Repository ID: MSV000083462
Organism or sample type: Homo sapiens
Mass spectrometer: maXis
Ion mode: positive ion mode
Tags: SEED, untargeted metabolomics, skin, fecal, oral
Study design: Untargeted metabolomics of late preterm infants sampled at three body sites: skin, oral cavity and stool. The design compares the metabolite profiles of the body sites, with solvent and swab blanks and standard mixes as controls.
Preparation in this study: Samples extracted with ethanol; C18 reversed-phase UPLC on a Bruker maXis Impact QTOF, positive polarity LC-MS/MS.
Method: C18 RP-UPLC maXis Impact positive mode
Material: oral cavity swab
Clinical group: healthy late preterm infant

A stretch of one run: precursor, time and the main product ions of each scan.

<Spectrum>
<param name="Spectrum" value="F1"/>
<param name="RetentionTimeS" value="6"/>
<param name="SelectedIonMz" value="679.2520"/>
<Mz>337.1053 338.1073 365.1364 366.1393</Mz>
<int>57 11 100 22</int>
</Spectrum>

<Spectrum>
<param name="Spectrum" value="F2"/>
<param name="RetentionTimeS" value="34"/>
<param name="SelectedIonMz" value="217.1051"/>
<Mz>105.0324 116.0699 120.0586 132.9576 179.0011 197.0125 215.0234 215.1303 217.1045</Mz>
<int>17 15 7 5 9 9 16 23 100</int>
</Spectrum>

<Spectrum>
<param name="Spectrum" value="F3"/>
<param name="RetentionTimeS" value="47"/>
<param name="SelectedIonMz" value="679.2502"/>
<Mz>337.1057 338.1058 365.1361 366.1403</Mz>
<int>65 10 100 22</int>
</Spectrum>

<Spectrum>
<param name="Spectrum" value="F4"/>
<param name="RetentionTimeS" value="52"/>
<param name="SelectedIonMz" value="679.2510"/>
<Mz>337.1050 338.1089 365.1368 366.1406</Mz>
<int>55 12 100 22</int>
</Spectrum>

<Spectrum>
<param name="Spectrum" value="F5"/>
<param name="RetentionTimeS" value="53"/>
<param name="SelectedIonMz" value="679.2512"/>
<Mz>337.1046 338.1083 365.1361 366.1389</Mz>
<int>51 12 100 23</int>
</Spectrum>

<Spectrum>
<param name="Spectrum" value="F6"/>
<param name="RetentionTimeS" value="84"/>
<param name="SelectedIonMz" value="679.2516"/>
<Mz>337.1042 338.1083 365.1360 366.1398</Mz>
<int>49 10 100 21</int>
</Spectrum>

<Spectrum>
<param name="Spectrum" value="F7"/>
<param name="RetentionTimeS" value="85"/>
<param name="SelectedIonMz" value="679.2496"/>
<Mz>337.1045 338.1080 365.1360 366.1393</Mz>
<int>54 10 100 23</int>
</Spectrum>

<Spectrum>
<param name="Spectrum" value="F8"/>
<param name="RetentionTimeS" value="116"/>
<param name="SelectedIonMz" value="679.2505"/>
<Mz>337.1044 338.1082 365.1351 366.1393</Mz>
<int>54 9 100 22</int>
</Spectrum>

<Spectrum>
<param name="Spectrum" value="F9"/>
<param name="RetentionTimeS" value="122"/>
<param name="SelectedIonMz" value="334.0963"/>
<Mz>105.0332 149.0598 150.0633</Mz>
<int>31 100 12</int>
</Spectrum>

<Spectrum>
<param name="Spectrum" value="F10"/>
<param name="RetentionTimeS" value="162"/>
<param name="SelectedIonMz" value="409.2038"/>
<Mz>391.1936 392.1977 407.1899 409.2025</Mz>
<int>91 17 6 100</int>
</Spectrum>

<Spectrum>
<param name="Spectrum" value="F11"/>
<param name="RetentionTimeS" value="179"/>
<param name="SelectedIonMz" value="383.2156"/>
<Mz>195.0348 207.1009 211.0914 213.0436 227.1043 231.0543 237.1368 249.0650 252.1083 322.2089 351.1799 365.1961 381.1570 381.1893</Mz>
<int>8 7 7 39 8 100 12 92 7 7 13 7 8 11</int>
</Spectrum>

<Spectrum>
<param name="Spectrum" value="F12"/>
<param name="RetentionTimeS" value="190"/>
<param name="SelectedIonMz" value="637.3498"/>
<Mz>110.0710 119.0820 183.1494 195.0780 211.1440 230.1143 252.1088 282.1818 321.1288 323.1460 365.2079 448.2313 522.7982 523.3022</Mz>
<int>25 85 48 38 45 100 26 29 33 30 28 39 38 26</int>
</Spectrum>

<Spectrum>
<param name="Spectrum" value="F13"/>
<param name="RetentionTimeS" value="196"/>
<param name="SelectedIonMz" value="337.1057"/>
<Mz>98.9752 110.9764 128.9858 134.9980 158.9962 159.0798 167.0695 187.0764 189.0058 219.1025 229.0428 233.0776 249.1144 337.1042</Mz>
<int>29 16 16 12 12 18 33 25 12 23 13 15 57 100</int>
</Spectrum>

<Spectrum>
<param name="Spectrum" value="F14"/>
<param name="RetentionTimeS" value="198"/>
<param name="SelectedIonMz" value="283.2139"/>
<Mz>70.0655 95.0494 112.0871 116.9869 146.9957 153.0560 181.0504 182.0518 200.0010 265.1435 281.1402</Mz>
<int>100 5 39 4 4 7 21 6 4 8 5</int>
</Spectrum>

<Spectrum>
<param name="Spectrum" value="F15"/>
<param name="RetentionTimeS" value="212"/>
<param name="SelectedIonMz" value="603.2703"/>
<Mz>227.0600 245.0706 263.0811 264.0846 415.1654 416.1688 433.1750</Mz>
<int>6 23 53 5 100 22 5</int>
</Spectrum>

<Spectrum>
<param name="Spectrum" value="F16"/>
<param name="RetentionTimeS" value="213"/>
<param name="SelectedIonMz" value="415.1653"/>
<Mz>189.0438 209.0493 227.0601 245.0704 246.0739 263.0810 264.0856 281.0924 415.1635</Mz>
<int>5 5 29 98 8 100 10 7 5</int>
</Spectrum>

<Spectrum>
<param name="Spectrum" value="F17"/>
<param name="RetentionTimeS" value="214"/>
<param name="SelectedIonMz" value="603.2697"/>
<Mz>181.0495 227.0606 245.0706 263.0808 264.0847 265.1418 281.0922 307.1530 337.1057 365.1350 415.1653 416.1690 417.1706 433.1742</Mz>
<int>8 9 28 81 8 7 7 7 6 5 100 25 6 7</int>
</Spectrum>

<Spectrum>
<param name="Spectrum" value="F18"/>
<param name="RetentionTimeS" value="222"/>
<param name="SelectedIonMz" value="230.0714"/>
<Mz>77.0393 95.0493 105.0343 106.0380 149.0604 150.0633 160.9924 179.0024 197.0130 215.0237 216.0266</Mz>
<int>7 9 100 7 63 7 12 24 42 61 4</int>
</Spectrum>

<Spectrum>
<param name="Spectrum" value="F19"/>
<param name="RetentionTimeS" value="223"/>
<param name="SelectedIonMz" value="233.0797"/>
<Mz>77.0380 105.0351 106.0369 149.0609 160.9908 179.0016 181.0387 197.0141 198.0175 215.0246 216.0269 217.0267 219.0156 233.0805</Mz>
<int>15 63 32 21 15 34 15 89 21 100 55 15 17 94</int>
</Spectrum>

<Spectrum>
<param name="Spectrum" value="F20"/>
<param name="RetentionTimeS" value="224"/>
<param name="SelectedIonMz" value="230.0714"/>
<Mz>77.0391 95.0492 105.0342 106.0380 149.0604 150.0639 160.9916 179.0027 197.0127 215.0236</Mz>
<int>6 11 100 7 59 6 11 24 44 61</int>
</Spectrum>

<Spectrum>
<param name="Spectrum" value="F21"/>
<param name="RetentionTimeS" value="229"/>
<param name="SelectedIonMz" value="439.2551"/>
<Mz>89.0601 105.0350 133.0839 149.0601 231.0984 233.0798 234.0799 263.0791 301.0963 436.2415 437.2206 437.2529</Mz>
<int>6 7 4 4 7 100 4 4 5 7 14 35</int>
</Spectrum>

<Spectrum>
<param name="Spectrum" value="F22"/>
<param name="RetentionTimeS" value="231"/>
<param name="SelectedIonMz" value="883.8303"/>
<Mz>136.0763 169.1338 183.1502 197.1294 199.1816 205.1193 227.1769 230.1143 280.1672 572.3327 572.8326 589.3238 729.4077 862.4797</Mz>
<int>57 64 56 62 82 95 68 65 86 100 66 55 71 71</int>
</Spectrum>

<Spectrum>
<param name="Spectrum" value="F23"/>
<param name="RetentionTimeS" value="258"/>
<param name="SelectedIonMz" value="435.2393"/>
<Mz>105.0343 125.0940 151.0748 195.1028 209.0806 213.1134 319.1518 417.2280 417.2622 419.2366 432.2147 433.2218 433.2552 435.2406</Mz>
<int>10 6 8 4 4 7 6 6 5 9 4 24 22 100</int>
</Spectrum>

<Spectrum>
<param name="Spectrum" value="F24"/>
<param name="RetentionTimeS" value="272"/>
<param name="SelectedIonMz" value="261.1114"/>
<Mz>105.0352 105.0727 106.0373 160.9917 179.0034 180.0092 197.0132 198.0166 209.0666 211.0285 215.0247 216.0272 219.0132 261.1117</Mz>
<int>15 2 4 4 10 3 20 3 2 2 30 7 4 100</int>
</Spectrum>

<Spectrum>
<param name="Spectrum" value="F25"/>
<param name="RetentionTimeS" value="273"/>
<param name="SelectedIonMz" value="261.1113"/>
<Mz>95.0483 105.0356 106.0379 115.0092 160.9911 179.0016 197.0134 198.0155 211.0280 215.0242 216.0287 217.0295 233.0338 261.1119</Mz>
<int>3 8 3 2 6 7 14 7 3 24 10 3 3 100</int>
</Spectrum>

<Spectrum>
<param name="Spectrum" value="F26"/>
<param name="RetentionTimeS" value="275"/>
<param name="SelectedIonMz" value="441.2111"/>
<Mz>123.0815 149.0599 163.0769 197.0807 211.0948 215.0239 231.1224 233.0766 253.1068 261.1130 267.1229 438.3018 439.2351 441.2130</Mz>
<int>6 5 6 8 9 7 10 6 8 8 12 7 7 100</int>
</Spectrum>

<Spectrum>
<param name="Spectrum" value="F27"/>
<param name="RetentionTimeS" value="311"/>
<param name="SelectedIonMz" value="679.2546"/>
<Mz>337.1060 338.1101 365.1378 365.1929 366.1389</Mz>
<int>54 13 100 4 21</int>
</Spectrum>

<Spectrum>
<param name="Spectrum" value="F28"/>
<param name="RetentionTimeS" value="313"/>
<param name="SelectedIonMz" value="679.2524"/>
<Mz>337.1063 338.1121 353.1009 365.1373 366.1427 677.3927</Mz>
<int>62 6 17 100 21 6</int>
</Spectrum>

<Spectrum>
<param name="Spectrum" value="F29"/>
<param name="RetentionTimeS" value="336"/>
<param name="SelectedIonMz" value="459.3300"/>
<Mz>109.1041 119.0835 125.0983 137.1339 149.0586 159.1142 165.0914 177.1290 189.1126 247.0891 261.1201 457.2564 457.3186 459.3303</Mz>
<int>2 2 2 2 2 2 2 2 2 2 2 5 11 100</int>
</Spectrum>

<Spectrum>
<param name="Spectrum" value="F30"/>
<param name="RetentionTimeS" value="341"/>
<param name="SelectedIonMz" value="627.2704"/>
<Mz>133.0881 209.0787 213.1105 227.1266 435.2004 436.2021 437.2212 438.2180 457.1747 624.0333 624.3082 625.0430 625.3170 627.2678</Mz>
<int>14 11 9 17 9 12 9 9 9 68 100 12 48 24</int>
</Spectrum>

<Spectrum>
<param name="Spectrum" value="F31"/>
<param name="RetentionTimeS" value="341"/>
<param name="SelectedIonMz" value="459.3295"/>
<Mz>105.0328 107.0866 125.0603 125.0960 145.1002 149.0611 163.0750 163.1079 227.1286 233.0737 385.1941 457.2537 457.3169 459.3302</Mz>
<int>3 2 4 3 2 3 2 2 3 2 3 7 13 100</int>
</Spectrum>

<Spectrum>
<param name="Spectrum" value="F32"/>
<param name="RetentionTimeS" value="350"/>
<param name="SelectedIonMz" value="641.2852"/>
<Mz>227.1291 228.1329 245.0701 263.0805 301.0946 397.1569 415.1631 453.1792 454.1832 455.1893 471.1912 472.1933 639.3408 641.2856</Mz>
<int>60 10 12 28 12 6 13 77 21 5 43 8 6 100</int>
</Spectrum>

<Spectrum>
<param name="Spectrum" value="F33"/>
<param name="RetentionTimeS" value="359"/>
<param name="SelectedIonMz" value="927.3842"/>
<Mz>367.1812 369.1953 371.2067 469.0502 617.3383 619.2260 620.2317 637.2349 665.2988 665.4344 807.3419 867.3619 868.3646 927.3821</Mz>
<int>3 9 4 6 6 66 7 6 11 4 8 23 11 100</int>
</Spectrum>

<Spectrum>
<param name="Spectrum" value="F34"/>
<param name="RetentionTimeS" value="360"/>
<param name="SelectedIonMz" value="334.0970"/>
<Mz>105.0337 149.0601 150.0634 197.0126 215.0233</Mz>
<int>35 100 11 5 8</int>
</Spectrum>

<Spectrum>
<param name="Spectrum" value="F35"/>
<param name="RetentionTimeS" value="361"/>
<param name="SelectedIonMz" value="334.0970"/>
<Mz>105.0337 149.0601 150.0634 197.0128 215.0232</Mz>
<int>36 100 10 6 9</int>
</Spectrum>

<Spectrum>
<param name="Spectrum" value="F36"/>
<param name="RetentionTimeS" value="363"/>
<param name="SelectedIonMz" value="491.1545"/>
<Mz>105.0335 149.0600 150.0634 197.0124 215.0230 267.0545 285.0647 334.0972 335.1000 371.0806 389.0911 475.1067 476.1100</Mz>
<int>38 58 6 6 10 6 8 100 11 12 9 28 8</int>
</Spectrum>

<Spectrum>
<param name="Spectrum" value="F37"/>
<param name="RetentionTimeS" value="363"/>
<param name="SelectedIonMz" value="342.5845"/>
<Mz>95.0497 105.0338 106.0373 149.0597 150.0641 150.9845 163.0757 168.9954 195.0112 212.9836 230.9953 239.0006 283.0269</Mz>
<int>7 100 6 62 7 18 17 9 11 15 8 18 19</int>
</Spectrum>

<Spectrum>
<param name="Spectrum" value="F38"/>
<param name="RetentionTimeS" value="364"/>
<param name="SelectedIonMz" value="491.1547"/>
<Mz>105.0335 149.0599 150.0636 197.0117 215.0233 267.0539 285.0653 334.0972 335.1005 371.0812 389.0918 475.1066 476.1104</Mz>
<int>40 66 7 6 12 7 10 100 10 12 9 28 7</int>
</Spectrum>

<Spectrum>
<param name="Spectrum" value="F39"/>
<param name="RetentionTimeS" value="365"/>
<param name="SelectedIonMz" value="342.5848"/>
<Mz>105.0335 106.0368 149.0601 150.0626 150.9845 163.0759 164.0769 168.9942 195.0116 212.9848 230.9949 238.9999 283.0266</Mz>
<int>100 7 39 5 8 44 4 4 7 9 5 8 8</int>
</Spectrum>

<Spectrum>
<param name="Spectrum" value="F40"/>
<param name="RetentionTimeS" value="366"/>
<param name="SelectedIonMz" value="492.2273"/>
<Mz>105.0334 149.0603 184.0748 215.0235 267.0557 285.0641 334.0977 335.1008 355.2155 371.0800 373.2269 389.0914 475.1072 476.1107</Mz>
<int>49 65 21 10 9 8 100 11 7 14 7 12 24 7</int>
</Spectrum>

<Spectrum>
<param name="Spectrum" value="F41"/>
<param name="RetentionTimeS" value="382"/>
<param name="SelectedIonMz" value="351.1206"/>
<Mz>109.1012 125.0921 149.0574 151.1137 161.1358 329.2010 349.2343 351.1189</Mz>
<int>6 5 5 5 4 7 7 100</int>
</Spectrum>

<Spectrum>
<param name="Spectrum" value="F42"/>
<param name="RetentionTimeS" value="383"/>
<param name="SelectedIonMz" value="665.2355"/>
<Mz>337.1048 338.1078 351.1201 352.1245 371.2113</Mz>
<int>75 14 100 19 5</int>
</Spectrum>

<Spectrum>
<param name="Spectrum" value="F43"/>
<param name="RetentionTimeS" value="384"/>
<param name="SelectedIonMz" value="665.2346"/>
<Mz>337.1048 338.1084 351.1207 352.1240 371.2111 663.4261</Mz>
<int>83 14 100 20 6 8</int>
</Spectrum>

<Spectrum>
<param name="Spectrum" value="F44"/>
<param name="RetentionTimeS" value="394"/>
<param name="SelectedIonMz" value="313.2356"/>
<Mz>105.0334 149.0598 150.0623 313.2361</Mz>
<int>40 100 6 13</int>
</Spectrum>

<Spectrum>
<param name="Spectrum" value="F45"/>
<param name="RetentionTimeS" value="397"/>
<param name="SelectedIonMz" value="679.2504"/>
<Mz>337.1045 338.1076 365.1361 366.1397</Mz>
<int>100 20 64 13</int>
</Spectrum>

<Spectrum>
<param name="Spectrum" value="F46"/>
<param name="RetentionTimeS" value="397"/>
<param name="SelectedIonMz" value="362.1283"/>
<Mz>105.0335 106.0375 163.0751 164.0795 179.0032 197.0125 215.0233</Mz>
<int>100 6 70 11 5 4 10</int>
</Spectrum>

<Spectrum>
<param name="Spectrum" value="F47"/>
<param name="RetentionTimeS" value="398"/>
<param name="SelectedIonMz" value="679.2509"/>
<Mz>337.1045 338.1086 365.1358 366.1388</Mz>
<int>100 20 69 14</int>
</Spectrum>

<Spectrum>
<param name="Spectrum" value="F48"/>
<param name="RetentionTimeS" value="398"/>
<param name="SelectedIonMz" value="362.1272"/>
<Mz>105.0336 106.0367 163.0756 164.0799 197.0087</Mz>
<int>100 7 80 6 6</int>
</Spectrum>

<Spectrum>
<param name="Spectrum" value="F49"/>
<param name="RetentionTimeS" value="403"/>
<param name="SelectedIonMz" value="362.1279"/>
<Mz>105.0334 106.0369 163.0755 164.0789 197.0125 215.0221</Mz>
<int>100 8 94 14 7 10</int>
</Spectrum>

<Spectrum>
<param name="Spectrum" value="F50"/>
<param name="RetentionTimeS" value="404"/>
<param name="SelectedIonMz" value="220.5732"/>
<Mz>77.0372 95.0502 105.0340 106.0382 148.9921 150.9846 160.9930 168.9949 179.0016 184.0047 197.0118 215.0220 216.0287 217.0267</Mz>
<int>7 10 91 6 6 35 23 14 50 5 60 100 7 5</int>
</Spectrum>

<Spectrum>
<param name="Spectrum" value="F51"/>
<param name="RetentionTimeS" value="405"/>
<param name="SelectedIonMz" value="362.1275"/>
<Mz>105.0334 106.0366 163.0756 164.0788 179.0018 197.0120 215.0227</Mz>
<int>100 8 85 11 5 9 14</int>
</Spectrum>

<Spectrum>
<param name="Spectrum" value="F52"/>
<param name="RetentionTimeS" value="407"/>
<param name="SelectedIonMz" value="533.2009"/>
<Mz>105.0335 149.0596 163.0754 164.0786 215.0221 301.1097 362.1282 363.1308 381.1015 399.1104 400.1145 503.1371 504.1409 521.1477</Mz>
<int>85 10 100 11 11 31 78 9 13 52 11 80 24 25</int>
</Spectrum>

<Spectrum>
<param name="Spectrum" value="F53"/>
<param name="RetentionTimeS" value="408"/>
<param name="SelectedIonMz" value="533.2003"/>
<Mz>105.0333 163.0753 164.0787 215.0230 301.1101 362.1280 363.1313 381.1010 399.1117 400.1144 503.1377 504.1404 521.1472 522.1520</Mz>
<int>81 100 12 13 31 80 9 13 51 12 83 27 27 9</int>
</Spectrum>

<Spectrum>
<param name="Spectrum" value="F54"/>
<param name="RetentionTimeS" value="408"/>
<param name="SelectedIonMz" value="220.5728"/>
<Mz>77.0384 95.0487 105.0335 106.0361 150.9839 160.9909 168.9940 179.0016 180.0058 197.0131 215.0225 216.0246</Mz>
<int>8 12 100 11 34 16 13 33 4 55 76 5</int>
</Spectrum>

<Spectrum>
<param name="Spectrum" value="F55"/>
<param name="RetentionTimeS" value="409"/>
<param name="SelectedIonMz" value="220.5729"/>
<Mz>77.0376 95.0491 105.0344 106.0389 117.0023 148.9861 150.9840 160.9898 168.9944 179.0013 197.0117 212.9843 215.0221 216.0276</Mz>
<int>7 15 100 7 5 6 39 11 13 39 65 7 85 5</int>
</Spectrum>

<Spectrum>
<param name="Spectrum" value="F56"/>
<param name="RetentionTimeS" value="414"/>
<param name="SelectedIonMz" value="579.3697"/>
<Mz>89.0615 102.0691 121.0667 133.0889 144.0787 147.0841 165.0940 166.0924 177.1154 247.2097 291.2364 407.2102 451.2362 495.2621</Mz>
<int>66 16 50 100 29 18 22 26 58 56 27 31 46 34</int>
</Spectrum>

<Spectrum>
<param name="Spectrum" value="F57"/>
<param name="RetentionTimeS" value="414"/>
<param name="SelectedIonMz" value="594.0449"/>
<Mz>89.0610 121.0666 124.0829 133.0880 144.0795 147.0826 165.0937 166.0941 177.1157 247.2102 291.2385 407.2093 451.2374 495.2662</Mz>
<int>65 43 23 100 35 22 24 25 56 52 35 28 38 22</int>
</Spectrum>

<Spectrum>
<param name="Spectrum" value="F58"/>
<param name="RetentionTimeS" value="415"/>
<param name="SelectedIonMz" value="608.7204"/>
<Mz>89.0613 121.0670 133.0877 166.0947 177.1150 247.2096 407.2108 451.2368 495.2659 605.4317 606.4360</Mz>
<int>8 8 14 4 9 9 4 7 4 100 58</int>
</Spectrum>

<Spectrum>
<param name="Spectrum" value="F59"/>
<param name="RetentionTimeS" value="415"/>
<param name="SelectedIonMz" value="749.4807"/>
<Mz>89.0624 121.0681 133.0900 144.0815 166.0962 177.1179 188.1093 247.2134 291.2415 451.2425 746.4611 746.9677 747.4808 749.4716</Mz>
<int>9 4 16 5 3 8 3 9 7 3 6 5 4 100</int>
</Spectrum>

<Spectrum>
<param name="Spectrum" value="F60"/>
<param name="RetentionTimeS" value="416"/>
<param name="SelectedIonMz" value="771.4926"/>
<Mz>89.0625 121.0682 133.0898 144.0816 166.0959 177.1176 221.1449 247.2130 291.2408 451.2427 768.4749 768.9885 769.4967 771.4850</Mz>
<int>7 3 13 4 4 7 3 8 7 3 6 5 4 100</int>
</Spectrum>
